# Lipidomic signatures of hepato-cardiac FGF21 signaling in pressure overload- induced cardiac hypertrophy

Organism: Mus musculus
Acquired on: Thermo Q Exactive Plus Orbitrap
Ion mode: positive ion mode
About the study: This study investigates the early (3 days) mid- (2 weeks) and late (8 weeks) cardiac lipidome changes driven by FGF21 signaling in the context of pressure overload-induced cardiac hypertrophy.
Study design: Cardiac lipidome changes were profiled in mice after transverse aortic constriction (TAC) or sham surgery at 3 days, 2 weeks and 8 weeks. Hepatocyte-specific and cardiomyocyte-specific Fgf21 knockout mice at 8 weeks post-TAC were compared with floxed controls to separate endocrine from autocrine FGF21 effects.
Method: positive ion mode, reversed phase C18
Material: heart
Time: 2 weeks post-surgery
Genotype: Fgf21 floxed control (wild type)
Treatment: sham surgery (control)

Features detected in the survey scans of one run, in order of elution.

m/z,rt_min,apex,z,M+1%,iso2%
828.6042,1.91,1.5e5,-,-,-
396.3833,1.91,1.5e5,-,-,-
650.4027,1.91,1.5e5,1,34,-
370.3676,1.93,4.9e5,1,24,-
452.3945,1.94,4.7e5,1,23,-
598.4891,1.94,1.3e5,-,-,-
480.4261,1.94,1.1e5,-,-,-
438.3940,1.94,8.2e4,-,-,-
784.5784,1.95,1.5e5,1,43,-
282.2788,1.97,7.3e5,1,19,-
298.3465,1.97,1.3e5,-,-,-
767.5573,1.98,4.2e5,1,45,-
674.4393,1.98,1.0e5,1,42,-
353.2661,2.00,3.7e5,1,20,-
713.5851,2.00,3.3e5,1,36,-
399.2590,2.00,3.2e5,1,23,-
745.5141,2.00,2.7e5,-,-,-
408.3683,2.00,2.7e5,-,-,-
740.5522,2.00,1.5e5,-,-,-
483.2243,2.00,1.5e5,-,-,-
554.4631,2.00,1.4e5,-,-,-
726.6043,2.00,1.1e5,-,-,-
714.6057,2.00,1.1e5,-,-,-
306.1907,2.00,9.8e4,-,-,-
730.5677,2.00,8.7e4,-,-,-
436.3997,2.00,8.3e4,-,-,-
391.3416,2.00,7.9e4,-,-,-
726.4710,2.00,7.6e4,-,-,-
415.2367,2.02,6.9e5,1,21,-
691.5297,2.02,6.4e5,-,-,-
727.6009,2.02,5.2e5,1,38,-
313.2734,2.02,2.8e5,1,15,-
331.2842,2.02,2.5e5,-,-,-
195.1226,2.02,1.8e5,-,-,-
480.4050,2.02,1.3e5,-,-,-
425.2222,2.02,1.2e5,-,-,-
533.2801,2.02,1.2e5,-,-,-
714.4732,2.02,1.0e5,-,-,-
437.1935,2.02,9.4e4,-,-,-
686.5729,2.02,8.4e4,-,-,-
508.3765,2.03,1.6e5,1,26,-
696.5261,2.04,1.2e5,1,41,-
473.2647,2.06,1.4e5,-,-,-
361.1669,2.06,1.4e5,-,-,-
686.5418,2.06,1.1e5,-,-,-
444.3797,2.06,8.5e4,-,-,-
362.1648,2.07,2.0e5,-,-,-
431.3845,2.07,1.7e5,-,-,-
510.4370,2.07,1.4e5,-,-,-
364.3418,2.07,1.1e5,-,-,-
392.3730,2.07,7.7e4,-,-,-
584.3952,2.08,3.1e5,1,30,-
347.3150,2.08,7.2e4,-,-,-
195.1228,2.09,1.6e5,-,-,-
652.4999,2.09,8.9e4,-,-,-
546.3713,2.11,3.5e5,1,33,-
560.3871,2.11,2.7e5,1,32,-
211.1934,2.11,1.4e5,-,-,-
459.2656,2.11,1.4e5,-,-,-
642.5156,2.11,1.2e5,-,-,-
850.5428,2.11,1.1e5,2,96,-
488.4100,2.11,1.0e5,1,35,-
504.3245,2.11,8.9e4,-,-,-
804.8361,2.11,7.7e4,3,134,-
604.1291,2.11,7.3e4,2,51,-
225.2090,2.12,1.5e5,-,-,-
603.8784,2.12,7.8e4,2,81,-
538.3865,2.15,1.2e6,1,29,4
510.3915,2.15,5.2e5,1,26,-
598.4883,2.15,1.6e5,-,-,-
466.4092,2.15,1.2e5,-,-,-
388.1803,2.15,8.5e4,-,-,-
698.3393,2.15,7.2e4,-,-,-
195.1228,2.17,1.7e5,-,-,-
682.3628,2.18,9.8e4,-,-,-
724.4097,2.18,9.1e4,-,-,-
654.3316,2.18,8.6e4,-,-,-
488.3108,2.20,2.0e5,1,31,-
738.4704,2.20,9.8e4,1,54,-
554.4631,2.21,1.4e5,-,-,-
167.0130,2.21,1.3e5,-,-,-
290.2685,2.21,1.1e5,-,-,-
384.3833,2.21,1.1e5,-,-,-
442.3886,2.21,1.1e5,-,-,-
339.1624,2.21,8.2e4,-,-,-
459.2493,2.21,7.8e4,-,-,-
540.3471,2.21,7.4e4,-,-,-
337.1667,2.22,2.3e5,-,-,-
394.2165,2.22,2.1e5,-,-,-
338.1647,2.22,1.3e5,-,-,-
186.0438,2.22,8.7e4,-,-,-
444.3794,2.24,8.7e4,-,-,-
433.2853,2.25,9.3e5,1,28,-
431.3849,2.25,1.6e5,1,24,-
432.2786,2.25,1.4e5,-,-,-
468.3454,2.27,1.6e5,1,21,-
510.4372,2.27,1.2e5,-,-,-
517.3679,2.30,1.1e5,1,42,-
387.3042,2.30,8.1e4,-,-,-
623.5730,2.34,1.8e5,1,39,-
466.4107,2.34,1.1e5,-,-,-
211.1936,2.36,1.6e5,-,-,-
484.4365,2.38,1.4e5,1,32,-
695.5577,2.39,1.2e5,1,45,-
348.2820,2.39,7.5e4,-,-,-
543.3835,2.41,8.4e4,1,39,-
195.1229,2.42,1.6e5,-,-,-
422.3841,2.42,8.9e4,-,-,-
744.5839,2.42,7.3e4,-,-,-
452.3866,2.43,9.1e4,-,-,-
885.3685,2.47,1.3e5,1,62,-
503.8585,2.47,9.6e4,2,52,-
328.3210,2.48,5.8e5,1,21,-
930.4271,2.48,1.9e5,1,61,-
902.3953,2.48,1.1e5,1,66,-
972.4737,2.48,9.5e4,1,60,-
700.5574,2.48,8.0e4,1,40,-
986.4893,2.48,8.0e4,1,57,-
944.4429,2.48,7.0e4,1,65,-
525.8719,2.50,1.9e5,2,64,-
544.3924,2.50,1.4e5,1,33,-
558.4081,2.50,8.4e4,-,-,-
340.3935,2.53,3.1e5,1,25,-
656.5314,2.55,1.1e5,-,-,-
695.5574,2.56,9.2e4,1,39,-
455.3344,2.58,7.4e5,1,24,-
478.4104,2.58,7.2e5,1,28,-
415.3419,2.58,3.6e5,1,27,-
450.3791,2.58,2.8e5,1,24,-
492.4260,2.58,2.8e5,1,24,-
534.4735,2.58,1.0e5,-,-,-
310.3102,2.58,8.9e4,-,-,-
433.3525,2.58,7.3e4,-,-,-
552.4030,2.60,7.0e5,1,29,5
284.2945,2.60,1.9e5,-,-,-
612.5051,2.62,1.2e5,-,-,-
512.3952,2.62,9.4e4,-,-,-
454.4256,2.63,1.8e5,1,28,-
466.3682,2.64,8.5e5,1,33,-
456.4050,2.64,4.5e5,1,29,-
225.2090,2.64,1.9e5,1,12,-
349.2735,2.65,7.2e4,-,-,-
568.4790,2.68,1.3e5,-,-,-
655.2064,2.69,7.7e4,-,-,-
628.1958,2.71,5.7e5,1,47,30
458.4723,2.71,3.7e5,1,35,-
656.2268,2.71,2.1e5,1,49,28
482.4206,2.71,1.8e5,1,26,-
239.2248,2.72,9.1e4,-,-,-
598.4109,2.74,2.4e5,1,38,-
468.4414,2.76,2.4e5,1,31,-
524.4528,2.76,9.3e4,-,-,-
602.4342,2.77,1.1e5,1,36,-
424.4150,2.80,7.9e4,-,-,-
310.3102,2.81,7.9e4,-,-,-
836.5443,2.83,7.3e4,1,64,-
395.2203,2.83,7.0e4,-,-,-
480.4262,2.84,7.8e4,-,-,-
637.4690,2.86,7.2e4,2,70,-
195.1228,2.88,1.7e5,-,-,-
458.4204,2.88,1.4e5,1,29,-
450.4306,2.90,1.0e6,1,31,-
468.4412,2.90,1.6e5,1,29,-
615.4558,2.90,7.4e4,2,67,-
453.2536,2.91,1.5e5,-,-,-
511.2560,2.91,1.4e5,-,-,-
401.3412,2.91,1.1e5,-,-,-
754.5022,2.93,7.7e4,-,-,-
770.6683,2.93,7.1e4,-,-,-
443.2681,2.94,9.6e5,1,22,-
359.3154,2.94,9.3e5,1,25,-
746.5961,2.94,8.7e5,-,-,-
801.5769,2.94,7.6e5,1,42,-
341.3047,2.94,7.1e5,1,21,-
769.6480,2.94,6.8e5,1,45,11
185.9834,2.94,4.4e5,-,-,-
376.3421,2.94,3.9e5,-,-,-
742.6370,2.94,3.7e5,-,-,-
175.9546,2.94,3.6e5,-,-,-
763.5660,2.94,2.8e5,1,50,-
437.1936,2.94,2.8e5,1,25,-
838.5600,2.94,2.8e5,1,50,-
770.5359,2.94,2.8e5,1,50,-
427.2905,2.94,2.7e5,1,29,-
174.9567,2.94,2.3e5,-,-,-
818.5672,2.94,2.3e5,-,-,-
184.9856,2.94,2.0e5,-,-,-
229.2273,2.94,1.9e5,-,-,-
460.2583,2.94,1.8e5,-,-,-
195.1227,2.94,1.7e5,-,-,-
768.6512,2.94,1.6e5,-,-,-
741.5828,2.94,1.4e5,-,-,-
791.5476,2.94,1.4e5,-,-,-
201.9757,2.94,1.2e5,-,-,-
202.9735,2.94,1.1e5,-,-,-
785.5995,2.94,1.1e5,1,72,-
463.3374,2.94,1.0e5,-,-,-
382.3312,2.94,9.0e4,-,-,-
290.1596,2.94,8.8e4,-,-,-
186.9810,2.94,7.4e4,-,-,-
